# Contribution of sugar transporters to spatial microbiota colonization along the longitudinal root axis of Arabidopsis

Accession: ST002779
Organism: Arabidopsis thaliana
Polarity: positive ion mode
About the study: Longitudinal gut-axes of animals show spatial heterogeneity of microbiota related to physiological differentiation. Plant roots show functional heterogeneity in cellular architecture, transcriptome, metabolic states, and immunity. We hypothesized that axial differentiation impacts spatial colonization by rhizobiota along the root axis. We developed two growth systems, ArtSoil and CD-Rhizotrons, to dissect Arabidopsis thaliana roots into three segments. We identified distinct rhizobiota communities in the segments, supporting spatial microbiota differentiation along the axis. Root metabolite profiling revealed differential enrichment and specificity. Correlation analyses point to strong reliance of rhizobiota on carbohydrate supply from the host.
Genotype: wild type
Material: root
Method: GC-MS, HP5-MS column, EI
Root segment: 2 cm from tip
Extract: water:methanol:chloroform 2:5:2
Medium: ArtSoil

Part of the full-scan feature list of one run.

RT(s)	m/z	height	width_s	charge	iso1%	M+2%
764	115.052	1.9e3	2	-	-	-
765	157.092	9.5e3	3	-	-	-
765	131.078	7.6e3	3	-	-	-
765	90.077	5.1e3	3	-	-	-
765	133.042	3.0e3	2	-	-	-
765	230.122	2.8e3	3	-	-	-
765	132.043	2.6e3	2	-	-	-
765	160.088	1.9e3	3	-	-	-
765	84.049	1.0e4	3	-	-	-
765	275.141	2.7e3	2	-	-	-
765	140.063	2.6e3	3	-	-	-
765	100.026	1.8e3	6	-	-	-
765	258.113	2.4e3	3	-	-	-
766	269.096	4.0e3	2	-	-	-
766	224.103	2.7e3	2	-	-	-
766	181.101	2.0e3	2	-	-	-
766	166.078	2.6e3	2	-	-	-
767	292.237	8.7e3	2	1	26	8
767	221.144	4.3e3	2	-	-	-
767	261.178	2.6e3	2	-	-	-
767	165.080	2.1e3	2	-	-	-
767	129.045	1.3e4	1	-	-	-
767	155.058	4.9e3	2	-	-	-
767	288.135	4.8e3	1	1	21	9
767	306.165	4.4e3	2	-	-	-
767	101.048	2.1e3	2	-	-	-
767	307.168	2.0e3	1	-	-	-
767	217.116	4.9e3	2	-	-	-
767	218.120	1.9e3	1	-	-	-
768	275.174	9.1e3	2	1	21	-
768	171.103	3.1e3	2	-	-	-
768	89.046	3.0e3	5	-	-	-
768	110.027	2.7e3	3	1	14	-
768	276.174	2.2e3	2	-	-	-
768	272.130	2.0e3	1	-	-	-
768	117.041	2.2e3	1	-	-	-
769	221.096	2.8e3	4	-	-	-
769	137.138	3.7e3	2	-	-	-
769	81.074	3.3e3	2	-	-	-
769	67.057	2.7e3	2	-	-	-
